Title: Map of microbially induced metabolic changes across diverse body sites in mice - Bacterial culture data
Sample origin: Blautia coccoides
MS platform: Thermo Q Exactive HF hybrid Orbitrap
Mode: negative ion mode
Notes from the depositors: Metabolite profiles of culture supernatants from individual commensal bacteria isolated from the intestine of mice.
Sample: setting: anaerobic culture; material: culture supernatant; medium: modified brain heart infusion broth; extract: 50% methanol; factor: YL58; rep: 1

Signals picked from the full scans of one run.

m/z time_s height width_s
273.901 213 1.2e4 10
98.949 213 2.6e4 7
124.954 214 2.7e4 9
96.960 215 4.3e4 11
100.926 215 3.2e4 9
346.103 215 1.6e4 7
85.029 215 1.0e4 16
245.059 216 7.1e4 7
243.080 216 1.7e4 11
129.019 216 9.1e4 7
93.009 216 2.1e4 10
220.064 216 1.4e4 6
272.103 218 3.2e4 12
174.076 218 3.0e4 7
318.108 218 2.6e4 12
203.049 218 2.0e4 8
173.045 218 2.0e4 7
100.914 218 1.8e4 9
89.008 219 1.9e4 17
102.019 219 5.1e4 21
241.079 219 1.9e4 7
286.014 219 1.0e4 18
107.025 220 3.5e4 5
221.053 220 2.2e4 8
298.996 220 2.2e4 8
257.030 220 1.4e4 9
94.004 221 7.3e4 17
100.926 221 2.7e4 6
258.108 221 2.5e4 6
174.040 221 2.3e4 9
284.087 221 2.0e4 9
100.952 221 1.9e4 15
373.171 221 1.5e4 6
138.055 221 1.2e4 8
353.155 221 1.2e4 9
422.116 221 1.2e4 7
415.043 221 1.1e4 6
267.058 221 7.6e4 9
379.134 221 5.6e4 8
399.150 221 2.5e4 6
306.069 221 2.4e4 9
155.082 221 2.4e4 8
59.013 221 1.8e4 19
200.069 221 1.7e4 7
311.085 221 1.6e4 9
235.048 221 1.0e4 9
296.955 222 2.3e4 11
250.950 223 8.1e4 11
236.092 223 5.6e4 6
152.022 223 4.1e4 10
222.810 223 3.6e4 10
258.023 223 1.2e4 11
155.034 224 5.8e4 6
236.041 224 4.1e4 11
108.020 224 1.5e4 9
263.038 224 1.4e4 12
196.072 224 1.3e4 10
270.090 224 1.2e4 43
337.958 224 1.2e4 11
303.919 224 1.1e4 17
231.043 224 1.1e4 7
113.024 224 5.8e4 46
306.093 224 4.5e4 25
180.059 224 3.2e4 41
206.048 225 3.7e4 27
267.856 225 2.7e4 17
219.012 225 2.2e4 12
119.036 225 1.7e4 17
398.101 225 1.0e4 7
116.035 226 8.2e4 9
217.029 226 4.5e4 38
173.007 226 1.8e4 12
151.060 226 1.6e4 11
367.149 226 1.3e4 8
174.022 226 1.9e4 29
247.075 226 1.0e4 12
245.059 227 6.1e4 6
265.074 227 1.4e4 21
255.071 227 1.2e4 24
143.034 228 9.3e4 16
231.076 228 2.6e4 7
89.008 228 2.4e4 5
222.810 229 6.1e4 6
215.103 229 4.4e4 8
249.807 229 2.0e4 4
266.825 229 2.0e4 9
285.054 229 1.4e4 6
247.108 230 1.8e4 8
269.853 230 1.6e4 16
151.947 230 1.5e4 12
93.009 231 7.3e4 10
270.941 231 3.0e4 50
230.066 231 2.8e4 6
290.862 231 2.7e4 13
309.173 231 1.8e4 4
74.962 231 1.4e4 14
222.810 232 7.1e4 3
129.016 232 3.9e4 53
249.807 232 3.5e4 3
169.989 232 1.4e4 10
216.821 232 1.3e4 19
70.030 232 1.2e4 7
215.994 232 1.1e4 6
159.077 233 8.4e4 6
312.191 233 4.7e4 8
176.874 233 3.5e4 21
131.034 233 3.1e4 52
225.913 233 2.2e4 21
299.033 233 1.9e4 4
353.199 233 1.2e4 4
297.934 233 1.1e4 19
311.102 233 1.1e4 7
182.873 234 4.7e4 10
325.118 234 2.2e4 10
246.064 234 1.3e4 9
89.040 234 2.6e4 8
208.851 234 1.1e4 6
299.033 235 1.6e4 3
256.093 236 5.8e4 9
183.847 236 4.1e4 9
285.839 236 3.7e4 4
293.178 236 3.5e4 4
156.066 236 2.8e4 8
200.880 236 2.6e4 4
268.821 236 2.6e4 4
245.816 236 2.6e4 9
239.827 236 2.2e4 9
121.913 236 2.1e4 9
214.934 236 1.9e4 11
97.968 236 1.7e4 8
201.876 236 1.6e4 8
343.081 236 1.5e4 6
271.901 236 1.4e4 4
265.828 236 1.2e4 4
201.926 236 1.1e4 5
197.886 236 1.1e4 5
229.118 236 1.1e4 14
289.830 236 9.8e4 4
206.854 236 8.0e4 4
229.860 236 5.5e4 4
155.906 236 5.4e4 17
262.833 236 4.9e4 4
203.905 236 3.8e4 4
196.097 236 2.4e4 6
313.868 236 2.3e4 6
185.844 236 2.3e4 9
274.857 236 2.2e4 4
186.903 236 2.1e4 9
179.879 236 1.8e4 12
183.885 236 1.6e4 4
288.835 236 1.6e4 3
251.851 236 1.5e4 6
142.913 236 1.4e4 11
245.815 236 1.3e4 6
272.997 236 1.1e4 4
265.830 236 1.0e4 6
258.923 236 1.0e4 14
259.900 236 1.0e4 4
260.020 237 3.0e4 7
226.829 237 2.1e4 23
236.894 237 1.2e4 10
114.055 238 9.5e4 7
187.071 238 7.8e4 9
113.035 238 6.7e4 9
184.072 238 5.9e4 7
276.053 238 4.8e4 6
216.087 238 3.6e4 7
291.957 238 2.3e4 7
372.095 238 1.6e4 6
256.936 238 1.1e4 55
172.985 238 1.1e4 54
265.147 239 6.8e4 4
264.086 239 1.4e4 5
128.071 239 1.1e4 7
143.045 239 3.3e4 7
316.897 239 2.0e4 8
318.894 239 1.3e4 6
354.870 239 1.1e4 7
352.873 239 1.1e4 8
453.270 239 1.0e4 9
295.092 240 8.6e4 5
318.736 240 5.6e4 15
157.871 240 5.2e4 6
146.045 240 4.8e4 7
118.924 240 3.9e4 28
184.061 240 2.6e4 8
91.028 240 2.4e4 56
292.081 240 2.3e4 6
238.032 240 2.1e4 7
108.935 240 2.0e4 126
247.107 240 1.9e4 8
278.979 240 1.3e4 27
157.870 241 3.0e4 6
102.056 241 1.1e4 6
132.867 242 5.8e4 7
146.982 242 2.3e4 51
155.951 242 1.9e4 9
145.061 242 1.8e4 7
173.962 242 1.3e4 11
228.798 242 1.1e4 11
